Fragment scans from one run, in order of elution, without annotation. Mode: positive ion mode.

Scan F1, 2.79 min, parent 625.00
70.0654, 3; 84.9601, 5; 112.1125, 5; 115.0545, 5; 120.0808, 3; 138.0550, 4; 144.0803, 6; 174.0551, 5; 201.0469, 6; 204.9817, 4; 213.1237, 4; 215.0535, 4; 217.1026, 3; 261.1316, 100; 261.2954, 3; 262.1351, 12; 263.1380, 3; 273.0946, 17; 275.1109, 13; 277.0978, 4; 279.0943, 7; 375.1282, 3

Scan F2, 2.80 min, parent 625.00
70.0651, 3; 84.9599, 5; 99.0083, 3; 112.1124, 4; 115.0538, 3; 138.0560, 5; 144.0811, 6; 174.0545, 3; 201.0468, 6; 204.9808, 3; 213.1240, 4; 215.0528, 4; 217.1028, 4; 261.1313, 100; 261.2951, 3; 262.1350, 12; 263.1374, 2; 273.0950, 18; 275.1101, 17; 277.0979, 3; 279.0937, 6; 375.1262, 4

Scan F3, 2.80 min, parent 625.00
84.9600, 5; 99.0079, 3; 112.1126, 3; 115.0545, 3; 120.0814, 2; 138.0554, 3; 144.0803, 5; 149.0238, 2; 201.0476, 5; 204.9813, 3; 213.1228, 3; 215.0518, 4; 217.1032, 4; 261.1311, 100; 261.2949, 4; 262.1344, 12; 263.1362, 2; 273.0944, 19; 274.0990, 2; 275.1098, 21; 277.0966, 3; 279.0940, 6

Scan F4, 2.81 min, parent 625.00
70.0657, 2; 84.9602, 5; 99.0088, 4; 112.1121, 3; 115.0543, 3; 138.0553, 2; 144.0807, 4; 201.0470, 5; 204.9816, 2; 213.1234, 4; 215.0533, 3; 217.1037, 5; 261.1314, 100; 261.2950, 3; 262.1346, 12; 263.1370, 2; 273.0948, 20; 274.0989, 2; 275.1104, 25; 276.1135, 3; 277.0983, 3; 279.0939, 5

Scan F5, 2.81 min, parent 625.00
84.9597, 4; 99.0084, 3; 112.1131, 3; 115.0541, 2; 120.0813, 2; 144.0810, 4; 201.0478, 5; 204.9818, 2; 213.1247, 3; 215.0533, 3; 217.1046, 5; 261.1316, 100; 261.2954, 4; 262.1345, 12; 273.0945, 18; 274.0993, 2; 275.1106, 22; 276.1163, 3; 277.1000, 4; 279.0946, 5; 305.1585, 2; 407.0957, 2

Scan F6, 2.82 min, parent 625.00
84.9603, 4; 99.0082, 2; 112.1123, 3; 120.0799, 2; 144.0804, 4; 149.0244, 2; 201.0471, 5; 204.9820, 2; 213.1240, 3; 215.0535, 3; 217.1044, 3; 261.1316, 100; 261.2952, 4; 262.1352, 12; 263.1366, 2; 273.0952, 17; 274.0983, 2; 275.1108, 16; 277.0991, 3; 279.0945, 5; 305.1586, 2; 421.1128, 2

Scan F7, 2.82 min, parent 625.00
70.0657, 2; 84.9601, 4; 91.0547, 2; 96.0451, 2; 112.1118, 2; 115.0545, 2; 144.0806, 4; 149.0229, 2; 201.0469, 4; 204.9818, 2; 213.1227, 3; 215.0529, 2; 217.1042, 2; 261.1312, 100; 261.2947, 4; 262.1345, 12; 263.1353, 2; 273.0948, 12; 275.1101, 9; 277.0984, 4; 279.0942, 4; 421.1121, 2

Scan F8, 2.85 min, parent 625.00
84.9601, 5; 96.0450, 3; 112.1127, 3; 114.0917, 3; 115.0540, 5; 120.0807, 3; 121.0287, 3; 143.0737, 5; 144.0806, 14; 149.0235, 3; 201.0466, 7; 204.9809, 5; 213.1236, 4; 215.0532, 7; 261.1316, 100; 261.2954, 3; 262.1352, 12; 263.1373, 3; 273.0948, 16; 277.0979, 4; 279.0945, 8; 281.1486, 3

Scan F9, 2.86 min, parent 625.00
84.9601, 13; 96.0447, 8; 112.1130, 6; 114.0916, 7; 115.0537, 10; 116.0685, 6; 120.0808, 7; 121.0296, 7; 143.0733, 9; 144.0811, 27; 149.0235, 7; 201.0473, 17; 204.9818, 12; 213.1239, 9; 215.0533, 12; 217.0948, 6; 261.1316, 100; 262.1350, 12; 273.0948, 35; 274.1002, 5; 279.0935, 18; 281.1503, 8

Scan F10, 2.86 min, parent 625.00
84.9600, 30; 91.0553, 14; 96.0450, 25; 108.0452, 17; 112.1127, 17; 114.0921, 14; 115.0547, 25; 120.0811, 20; 121.0285, 17; 144.0807, 43; 149.0231, 16; 158.0966, 15; 201.0473, 45; 204.9812, 28; 213.1238, 19; 215.0523, 22; 261.1311, 100; 262.1359, 14; 273.0953, 75; 279.0938, 44; 281.1496, 21; 319.1373, 13

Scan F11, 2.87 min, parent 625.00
84.9600, 41; 96.0451, 33; 108.0443, 22; 112.1125, 26; 114.0918, 18; 115.0537, 32; 120.0806, 33; 121.0288, 24; 138.0555, 25; 144.0801, 39; 149.0252, 26; 158.0966, 27; 168.0664, 19; 201.0472, 57; 204.9810, 45; 213.1240, 24; 215.0528, 21; 244.1548, 19; 261.1319, 63; 273.0954, 100; 279.0944, 66; 281.1476, 29

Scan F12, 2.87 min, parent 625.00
84.9601, 45; 91.0545, 21; 96.0449, 39; 108.0456, 31; 112.1133, 29; 115.0545, 33; 120.0813, 40; 121.0289, 24; 126.0553, 19; 138.0553, 26; 144.0808, 25; 149.0240, 25; 158.0966, 35; 168.0661, 21; 201.0465, 61; 204.9808, 54; 213.1243, 20; 261.1318, 38; 273.0951, 100; 279.0943, 67; 281.1483, 34; 393.2462, 22

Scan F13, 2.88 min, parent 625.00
84.9601, 44; 91.0549, 20; 93.9895, 19; 96.0448, 40; 112.1124, 24; 115.0543, 31; 120.0812, 36; 121.0287, 27; 126.0545, 21; 138.0553, 29; 149.0229, 24; 158.0963, 41; 160.9919, 20; 168.0671, 21; 201.0475, 62; 204.9815, 56; 261.1303, 22; 273.0948, 100; 279.0939, 73; 281.1485, 31; 319.1382, 19; 393.2472, 22

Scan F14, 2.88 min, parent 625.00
84.9597, 43; 91.0545, 21; 93.9886, 19; 96.0452, 44; 112.1127, 30; 115.0544, 30; 120.0814, 34; 121.0285, 26; 138.0558, 33; 143.0734, 24; 149.0234, 25; 158.0967, 52; 160.9903, 19; 201.0468, 71; 204.9809, 70; 261.1315, 20; 273.0956, 100; 279.0938, 74; 281.1482, 50; 319.1348, 22; 334.1741, 22; 393.2459, 24

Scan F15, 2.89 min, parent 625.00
84.9600, 44; 96.0447, 43; 112.1127, 28; 114.0921, 23; 115.0543, 46; 120.0811, 36; 121.0282, 31; 138.0549, 30; 149.0239, 30; 158.0963, 78; 160.9909, 32; 193.9669, 28; 201.0467, 75; 204.9810, 100; 236.0610, 23; 273.0950, 99; 279.0942, 80; 281.1479, 62; 318.0329, 27; 319.1362, 28; 324.0498, 28; 393.2473, 33

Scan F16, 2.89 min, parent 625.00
84.9601, 32; 96.0451, 33; 112.1121, 20; 115.0544, 30; 120.0812, 22; 121.0281, 28; 138.0553, 20; 149.0241, 22; 158.0969, 67; 160.9911, 27; 193.9663, 25; 201.0466, 42; 204.9812, 100; 273.0945, 69; 279.0933, 47; 281.1479, 43; 318.0320, 23; 319.1364, 20; 324.0490, 30; 371.0087, 19; 393.2475, 25; 484.0594, 20

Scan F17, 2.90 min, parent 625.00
84.9601, 24; 93.9894, 16; 96.0449, 23; 115.0548, 30; 121.0289, 30; 143.0737, 23; 149.0234, 19; 158.0968, 62; 160.9910, 24; 193.9664, 27; 201.0470, 33; 204.9812, 100; 236.0608, 16; 273.0953, 50; 279.0939, 37; 281.1483, 25; 318.0328, 22; 319.1367, 16; 324.0493, 37; 371.0086, 25; 393.2474, 18; 484.0592, 20

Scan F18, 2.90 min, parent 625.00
84.9602, 18; 93.9889, 14; 96.0452, 17; 115.0544, 25; 121.0290, 26; 143.0727, 19; 149.0235, 17; 158.0967, 66; 160.9914, 24; 190.1228, 19; 193.9666, 26; 201.0468, 29; 204.9814, 100; 273.0950, 47; 279.0939, 30; 318.0334, 22; 319.1373, 16; 324.0497, 29; 352.9970, 15; 371.0081, 26; 393.2485, 16; 484.0588, 16

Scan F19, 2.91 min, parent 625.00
84.9601, 18; 96.0450, 22; 115.0541, 28; 121.0285, 23; 143.0735, 24; 149.0243, 17; 158.0966, 70; 160.9910, 25; 190.1227, 24; 193.9663, 27; 201.0468, 24; 204.9814, 100; 209.0027, 12; 273.0953, 57; 279.0945, 26; 293.0308, 14; 318.0326, 16; 319.1380, 17; 324.0504, 21; 352.9977, 15; 371.0079, 26; 393.2471, 16

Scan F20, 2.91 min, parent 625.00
84.9604, 21; 93.9894, 14; 96.0454, 26; 112.1131, 14; 115.0545, 35; 120.0815, 15; 121.0285, 26; 143.0738, 31; 149.0239, 21; 157.0890, 13; 158.0968, 100; 160.9911, 26; 190.1232, 33; 193.9671, 26; 201.0475, 29; 204.9813, 99; 273.0953, 81; 279.0944, 38; 319.1372, 23; 352.9985, 14; 371.0084, 23; 393.2474, 18

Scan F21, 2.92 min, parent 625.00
84.9600, 20; 91.0544, 13; 96.0448, 30; 112.1124, 12; 115.0544, 35; 121.0286, 19; 142.0645, 12; 143.0734, 29; 149.0233, 15; 157.0896, 13; 158.0966, 100; 160.9911, 16; 169.0760, 13; 190.1229, 37; 193.9669, 15; 201.0468, 24; 204.9813, 60; 273.0948, 75; 279.0945, 31; 319.1368, 24; 371.0086, 14; 393.2471, 17

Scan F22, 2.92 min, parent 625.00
84.9601, 22; 91.0542, 12; 96.0449, 34; 112.1125, 11; 115.0544, 35; 120.0811, 13; 121.0282, 11; 138.0558, 10; 142.0655, 11; 143.0738, 31; 149.0232, 10; 157.0886, 15; 158.0963, 100; 159.0991, 12; 169.0764, 12; 190.1238, 35; 201.0466, 26; 204.9810, 27; 273.0947, 69; 279.0937, 30; 319.1360, 25; 393.2482, 16

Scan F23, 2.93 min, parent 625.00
84.9603, 21; 91.0540, 10; 96.0450, 45; 112.1127, 11; 115.0547, 33; 120.0811, 12; 138.0552, 10; 142.0660, 13; 143.0739, 31; 149.0233, 7; 157.0894, 12; 158.0968, 100; 159.0994, 11; 169.0764, 11; 170.0605, 8; 190.1231, 34; 201.0473, 22; 204.9817, 10; 273.0950, 53; 279.0945, 24; 319.1371, 25; 393.2478, 13

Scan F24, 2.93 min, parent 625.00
84.9602, 21; 91.0546, 11; 96.0449, 36; 112.1122, 10; 115.0547, 34; 120.0811, 9; 138.0552, 9; 142.0658, 11; 143.0733, 30; 152.0694, 10; 157.0896, 15; 158.0965, 100; 159.0998, 14; 169.0759, 9; 190.1232, 25; 201.0464, 20; 273.0952, 38; 279.0945, 24; 281.1483, 7; 286.1665, 7; 319.1365, 25; 393.2468, 12

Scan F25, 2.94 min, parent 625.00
84.9602, 17; 91.0550, 11; 96.0446, 27; 112.1125, 8; 115.0547, 32; 120.0809, 9; 138.0553, 8; 142.0656, 10; 143.0732, 31; 152.0703, 9; 157.0888, 12; 158.0966, 100; 159.0986, 12; 169.0757, 9; 170.0594, 7; 190.1227, 15; 201.0463, 17; 215.0532, 6; 273.0950, 24; 279.0940, 19; 319.1373, 24; 393.2461, 10

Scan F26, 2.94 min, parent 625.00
84.9599, 15; 91.0545, 10; 96.0449, 19; 112.1128, 8; 115.0544, 35; 120.0811, 10; 138.0547, 7; 142.0658, 13; 143.0729, 29; 152.0702, 9; 157.0886, 12; 158.0966, 100; 159.0989, 12; 169.0759, 11; 170.0606, 9; 190.1228, 11; 201.0470, 17; 215.0535, 6; 273.0949, 19; 279.0940, 18; 319.1369, 23; 393.2469, 9

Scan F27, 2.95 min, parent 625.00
84.9601, 20; 91.0548, 11; 96.0448, 15; 112.1128, 10; 115.0543, 41; 116.0542, 9; 120.0818, 9; 138.0553, 9; 142.0660, 14; 143.0735, 29; 152.0698, 10; 157.0887, 12; 158.0966, 100; 159.0996, 12; 169.0761, 11; 170.0609, 13; 190.1231, 9; 201.0469, 19; 273.0954, 20; 279.0940, 20; 319.1372, 28; 393.2475, 9

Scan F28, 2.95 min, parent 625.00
55.0544, 18; 70.0655, 19; 77.0393, 16; 83.0856, 13; 84.9599, 67; 86.0970, 15; 91.0546, 21; 96.0447, 19; 97.9689, 12; 112.1128, 17; 115.0543, 48; 120.0804, 13; 142.0661, 19; 143.0736, 25; 158.0968, 100; 169.0763, 14; 170.0606, 22; 201.0473, 20; 273.0953, 23; 279.0945, 24; 319.1368, 34; 393.2480, 13

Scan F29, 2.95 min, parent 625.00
84.9601, 42; 91.0551, 18; 112.1122, 18; 115.0544, 78; 116.0582, 14; 120.0809, 19; 138.0558, 18; 140.0502, 14; 142.0662, 33; 143.0736, 30; 152.0704, 15; 157.0885, 14; 158.0965, 100; 169.0757, 32; 170.0603, 42; 201.0469, 38; 273.0948, 31; 279.0942, 38; 281.1476, 17; 319.1372, 58; 393.2473, 18; 508.2532, 14

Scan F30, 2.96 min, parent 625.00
84.9601, 62; 91.0541, 22; 112.1129, 31; 115.0541, 100; 116.0556, 19; 120.0811, 33; 138.0554, 26; 140.0495, 22; 142.0653, 44; 143.0730, 30; 152.0698, 24; 158.0963, 91; 169.0758, 44; 170.0606, 59; 188.0709, 17; 201.0463, 50; 273.0943, 49; 279.0945, 51; 281.1475, 25; 319.1373, 86; 393.2476, 25; 508.2512, 21

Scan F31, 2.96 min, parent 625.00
84.9602, 67; 91.0542, 27; 97.9692, 20; 112.1116, 26; 115.0542, 90; 120.0814, 39; 138.0559, 32; 140.0507, 25; 142.0652, 41; 143.0739, 31; 149.0248, 25; 158.0968, 73; 169.0764, 61; 170.0603, 49; 201.0471, 64; 273.0953, 57; 279.0948, 73; 281.1477, 32; 319.1358, 100; 366.1993, 22; 393.2467, 27; 508.2518, 30

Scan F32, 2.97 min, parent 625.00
84.9600, 55; 91.0538, 19; 112.1134, 33; 115.0544, 64; 120.0813, 40; 138.0553, 27; 140.0503, 18; 142.0648, 24; 143.0734, 18; 152.0704, 19; 158.0965, 46; 169.0766, 54; 170.0604, 33; 201.0470, 48; 273.0954, 41; 279.0934, 61; 281.1479, 32; 305.1586, 20; 319.1369, 100; 366.2005, 22; 393.2451, 24; 508.2512, 44

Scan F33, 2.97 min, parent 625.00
84.9598, 53; 91.0544, 21; 110.0697, 23; 112.1127, 26; 115.0547, 42; 120.0814, 41; 138.0560, 32; 142.0650, 17; 149.0236, 19; 158.0960, 32; 169.0758, 54; 170.0604, 17; 201.0469, 47; 273.0945, 31; 279.0942, 50; 281.1482, 38; 305.1580, 20; 319.1371, 100; 345.1522, 18; 366.2000, 29; 393.2443, 24; 508.2497, 47

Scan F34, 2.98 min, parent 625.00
84.9603, 49; 110.0709, 18; 112.1132, 31; 114.0921, 18; 115.0541, 35; 120.0814, 36; 136.0759, 19; 138.0548, 38; 147.0080, 17; 149.0240, 17; 158.0964, 27; 169.0766, 50; 201.0472, 60; 273.0958, 20; 279.0940, 56; 281.1477, 49; 305.1570, 25; 319.1367, 100; 345.1530, 23; 366.1990, 28; 393.2463, 22; 508.2522, 46

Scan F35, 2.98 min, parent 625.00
84.9597, 42; 91.0544, 15; 112.1116, 24; 114.0919, 20; 115.0550, 21; 120.0820, 27; 136.0756, 15; 138.0558, 38; 147.0081, 17; 158.0960, 22; 169.0762, 52; 201.0471, 55; 275.1108, 15; 279.0938, 61; 281.1479, 55; 305.1568, 30; 319.1373, 100; 333.1172, 15; 345.1536, 23; 366.1992, 23; 393.2478, 23; 508.2501, 28

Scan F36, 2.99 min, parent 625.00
84.9602, 41; 112.1122, 24; 114.0918, 20; 115.0543, 20; 120.0816, 21; 138.0555, 37; 147.0079, 14; 158.0963, 18; 169.0766, 46; 201.0465, 42; 220.1334, 14; 261.1315, 17; 279.0949, 42; 281.1480, 53; 305.1581, 34; 319.1365, 100; 320.1412, 15; 333.1156, 14; 345.1519, 20; 366.1994, 24; 393.2484, 19; 508.2508, 14

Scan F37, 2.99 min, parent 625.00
84.9602, 36; 91.0543, 14; 112.1127, 17; 115.0545, 17; 120.0804, 14; 136.0762, 15; 138.0553, 29; 147.0076, 12; 158.0954, 13; 169.0764, 36; 201.0466, 40; 220.1299, 14; 261.1283, 13; 275.1122, 12; 279.0936, 44; 281.1469, 36; 305.1566, 31; 319.1373, 100; 320.1411, 13; 345.1534, 21; 366.2006, 17; 393.2480, 17

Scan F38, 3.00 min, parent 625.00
84.9603, 34; 91.0545, 14; 112.1128, 18; 115.0541, 13; 120.0811, 14; 136.0753, 17; 138.0555, 22; 147.0079, 11; 158.0964, 12; 169.0760, 26; 201.0474, 34; 220.1330, 11; 261.1316, 16; 279.0949, 40; 281.1479, 20; 305.1572, 40; 319.1372, 100; 320.1411, 13; 333.1171, 11; 345.1529, 18; 366.1985, 16; 393.2469, 19

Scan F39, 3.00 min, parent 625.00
84.9600, 29; 86.0974, 12; 91.0546, 15; 112.1127, 19; 120.0818, 11; 136.0767, 17; 138.0555, 19; 156.1391, 11; 158.0942, 10; 169.0756, 13; 201.0473, 33; 220.1324, 12; 261.1320, 16; 275.1104, 12; 279.0943, 35; 281.1481, 11; 305.1568, 45; 319.1371, 100; 320.1404, 13; 345.1531, 14; 366.1995, 11; 393.2480, 17

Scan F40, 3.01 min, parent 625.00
84.9600, 27; 86.0972, 10; 91.0548, 13; 112.1125, 17; 115.0544, 10; 120.0819, 12; 136.0757, 16; 138.0562, 16; 156.1387, 14; 169.0764, 9; 174.1484, 14; 201.0466, 30; 220.1340, 10; 261.1306, 15; 275.1113, 10; 279.0939, 34; 305.1575, 52; 319.1367, 100; 320.1404, 13; 333.1167, 10; 345.1518, 11; 393.2489, 16

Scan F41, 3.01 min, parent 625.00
84.9600, 27; 86.0973, 10; 91.0550, 13; 112.1123, 15; 120.0814, 12; 136.0755, 15; 138.0549, 13; 156.1387, 21; 158.0963, 9; 174.1486, 17; 188.0942, 11; 201.0470, 29; 261.1324, 15; 275.1105, 10; 279.0943, 35; 305.1576, 67; 306.1619, 9; 319.1369, 100; 320.1410, 13; 333.1160, 9; 345.1513, 10; 393.2482, 18

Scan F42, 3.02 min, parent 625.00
84.9599, 21; 86.0960, 8; 91.0547, 10; 104.0496, 7; 112.1123, 12; 120.0815, 10; 136.0761, 7; 138.0551, 11; 156.1391, 16; 174.1489, 15; 188.0938, 10; 201.0468, 23; 261.1307, 12; 275.1095, 9; 279.0945, 29; 305.1576, 71; 306.1610, 7; 319.1374, 100; 320.1423, 11; 333.1179, 7; 345.1523, 8; 393.2470, 16

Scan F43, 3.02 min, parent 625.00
84.9602, 21; 86.0969, 8; 91.0542, 9; 104.0502, 10; 112.1121, 13; 120.0815, 11; 130.0497, 7; 138.0551, 14; 156.1385, 13; 174.1487, 10; 188.0925, 11; 201.0473, 26; 259.1152, 7; 261.1320, 13; 275.1103, 10; 279.0934, 26; 305.1577, 90; 306.1583, 10; 319.1368, 100; 320.1391, 11; 333.1171, 10; 393.2474, 18

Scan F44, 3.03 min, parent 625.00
84.9603, 19; 86.0968, 6; 91.0543, 6; 100.1132, 7; 104.0499, 8; 112.1127, 11; 120.0816, 6; 130.0510, 9; 138.0555, 15; 156.1396, 7; 188.0937, 9; 201.0478, 19; 259.1142, 6; 261.1313, 11; 275.1099, 9; 279.0934, 22; 305.1579, 100; 306.1617, 12; 319.1371, 85; 320.1401, 10; 333.1159, 8; 393.2443, 13

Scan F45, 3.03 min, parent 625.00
84.0449, 7; 84.9600, 14; 86.0965, 5; 100.1122, 5; 104.0503, 6; 112.1118, 8; 120.0816, 5; 130.0511, 10; 138.0557, 15; 188.0939, 6; 201.0467, 14; 229.1531, 5; 261.1306, 7; 275.1099, 6; 279.0938, 14; 305.1577, 100; 306.1609, 13; 307.1641, 5; 319.1371, 71; 320.1402, 9; 333.1166, 8; 393.2464, 14

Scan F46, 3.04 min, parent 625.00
84.0452, 7; 84.9602, 11; 86.0973, 4; 100.1130, 6; 112.1125, 5; 120.0808, 4; 130.0501, 10; 138.0557, 11; 201.0469, 9; 212.1282, 5; 229.1528, 4; 261.1307, 6; 275.1102, 7; 279.0938, 10; 305.1572, 100; 306.1608, 14; 307.1647, 4; 319.1364, 61; 320.1394, 8; 332.1468, 5; 333.1169, 5; 393.2462, 10

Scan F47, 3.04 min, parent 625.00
83.0855, 3; 84.0449, 7; 84.9602, 9; 86.0968, 3; 100.1122, 5; 112.1123, 5; 130.0506, 12; 138.0554, 7; 201.0467, 11; 212.1297, 6; 229.1515, 4; 261.1305, 6; 275.1099, 6; 279.0942, 11; 305.1574, 100; 306.1612, 13; 307.1658, 5; 319.1366, 59; 320.1399, 7; 333.1167, 3; 393.2470, 9; 491.1393, 3

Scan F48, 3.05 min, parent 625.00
83.0863, 2; 84.0444, 7; 84.9605, 7; 91.0553, 2; 100.1122, 6; 112.1124, 5; 130.0504, 11; 138.0553, 4; 201.0473, 7; 212.1290, 6; 229.1540, 4; 259.1158, 3; 261.1306, 4; 275.1106, 7; 279.0934, 8; 305.1576, 100; 306.1615, 13; 307.1646, 4; 319.1369, 61; 320.1404, 8; 321.1368, 3; 393.2469, 7

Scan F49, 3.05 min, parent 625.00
83.0865, 3; 84.0449, 7; 84.9599, 6; 86.0964, 2; 100.1123, 6; 112.1121, 4; 130.0509, 11; 201.0472, 6; 212.1297, 5; 213.1279, 2; 229.1535, 4; 261.1315, 4; 275.1109, 6; 279.0939, 6; 305.1578, 100; 305.3349, 2; 306.1614, 12; 307.1650, 4; 319.1368, 58; 320.1406, 8; 321.1339, 3; 393.2475, 6

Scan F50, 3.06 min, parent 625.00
84.0449, 6; 84.9596, 5; 86.0966, 2; 100.1123, 5; 112.1122, 3; 130.0503, 10; 201.0470, 5; 212.1284, 5; 229.1523, 3; 259.1146, 2; 261.1306, 3; 275.1101, 6; 279.0941, 6; 305.1574, 100; 305.3346, 3; 306.1611, 12; 307.1645, 4; 319.1366, 44; 320.1395, 5; 321.1311, 4; 393.2467, 4; 465.1367, 2

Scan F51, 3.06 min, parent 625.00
84.0452, 6; 84.9603, 4; 100.1128, 5; 112.1125, 3; 130.0503, 9; 201.0469, 4; 208.0636, 2; 212.1280, 4; 229.1544, 3; 259.1148, 2; 261.1319, 3; 275.1096, 3; 279.0932, 4; 305.1574, 100; 305.3345, 3; 306.1613, 13; 307.1648, 4; 319.1365, 29; 320.1401, 4; 321.1283, 3; 393.2468, 3; 465.1379, 3

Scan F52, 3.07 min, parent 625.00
83.0862, 2; 84.0449, 5; 84.9601, 4; 100.0395, 2; 100.1125, 5; 112.1122, 3; 130.0511, 8; 201.0472, 4; 212.1289, 4; 229.1552, 3; 259.1149, 2; 261.1328, 3; 279.0949, 5; 305.1580, 100; 305.3352, 3; 306.1613, 13; 307.1649, 4; 319.1369, 17; 320.1403, 2; 321.1256, 2; 393.2472, 3; 465.1378, 3

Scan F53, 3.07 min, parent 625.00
55.0543, 4; 70.0655, 5; 83.0861, 5; 84.0449, 12; 84.9600, 8; 86.0973, 4; 89.0598, 4; 100.0398, 3; 100.1122, 7; 112.1124, 3; 130.0510, 9; 201.0483, 3; 212.1295, 4; 229.1551, 3; 279.0942, 4; 305.1585, 100; 305.3356, 3; 306.1624, 13; 307.1651, 3; 319.1375, 11; 321.1293, 3; 393.2483, 3

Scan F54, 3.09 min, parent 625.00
83.0858, 2; 84.0448, 6; 84.9603, 3; 89.0601, 2; 100.0399, 2; 100.1126, 6; 112.1127, 2; 130.0502, 11; 141.0662, 1; 182.1182, 2; 201.0466, 3; 212.1290, 6; 229.1550, 4; 261.1320, 2; 279.0940, 3; 305.1575, 100; 305.3345, 3; 306.1616, 13; 307.1641, 3; 319.1365, 8; 321.1282, 3; 393.2467, 2

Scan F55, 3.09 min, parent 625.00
83.0864, 2; 84.0447, 7; 84.9602, 2; 89.0601, 2; 100.0400, 2; 100.1127, 6; 112.1128, 2; 130.0504, 11; 138.0660, 2; 182.1182, 2; 201.0468, 3; 212.1285, 5; 229.1549, 4; 261.1318, 2; 279.0943, 3; 305.1578, 100; 305.3347, 4; 306.1613, 13; 307.1644, 2; 319.1372, 9; 321.1309, 3; 393.2462, 3

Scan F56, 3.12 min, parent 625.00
84.9598, 2; 89.0606, 2; 100.0396, 2; 112.1125, 2; 133.0866, 1; 138.0660, 4; 141.0664, 2; 182.1175, 2; 195.0889, 2; 201.0476, 2; 202.0455, 2; 208.0647, 1; 261.1313, 4; 279.0937, 2; 305.1577, 100; 305.3345, 4; 306.1616, 14; 307.1640, 2; 319.1370, 12; 320.1388, 1; 321.1296, 3; 393.2467, 3

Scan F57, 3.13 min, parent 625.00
84.9599, 2; 89.0598, 2; 100.0395, 2; 112.1124, 2; 130.1593, 2; 133.0853, 1; 138.0660, 4; 141.0657, 2; 182.1180, 2; 195.0875, 2; 201.0468, 2; 202.0448, 2; 261.1315, 5; 279.0931, 3; 305.1575, 100; 305.3342, 4; 306.1613, 14; 307.1646, 2; 319.1364, 17; 320.1394, 2; 321.1289, 3; 393.2466, 3

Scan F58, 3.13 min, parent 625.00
84.9601, 2; 89.0600, 2; 100.0397, 2; 112.1122, 2; 130.1592, 2; 133.0865, 1; 138.0659, 3; 141.0667, 1; 182.1183, 2; 195.0881, 2; 201.0465, 2; 261.1311, 5; 279.0938, 2; 305.1578, 100; 305.2478, 1; 305.3347, 4; 306.1613, 14; 307.1637, 2; 319.1368, 17; 320.1411, 2; 321.1278, 3; 393.2471, 4

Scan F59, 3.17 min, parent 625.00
84.9599, 6; 100.0398, 13; 112.1120, 9; 120.0807, 4; 138.0661, 10; 141.0665, 10; 167.0628, 4; 182.1178, 11; 195.0877, 5; 201.0468, 8; 208.0641, 6; 215.1387, 6; 274.0427, 5; 279.0935, 8; 280.0918, 4; 305.1576, 100; 306.1616, 13; 318.0332, 4; 324.0490, 5; 393.2473, 27; 394.2503, 5; 477.1951, 6

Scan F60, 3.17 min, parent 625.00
84.9603, 16; 91.0551, 8; 100.0400, 21; 112.1123, 25; 114.0916, 10; 120.0808, 11; 138.0660, 11; 141.0662, 16; 167.0605, 11; 182.1177, 19; 201.0473, 25; 208.0640, 11; 215.1389, 18; 227.1754, 10; 274.0427, 9; 279.0941, 25; 280.0920, 9; 305.1575, 99; 306.1620, 14; 393.2468, 100; 394.2502, 19; 477.1964, 17

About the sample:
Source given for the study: cover crops
Setting: hydroponic
Material: root exudate
Method: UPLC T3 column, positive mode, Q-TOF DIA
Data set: CoverCrop RootExudates LCMS/MS DIA
Tags: cover crops, root exudates
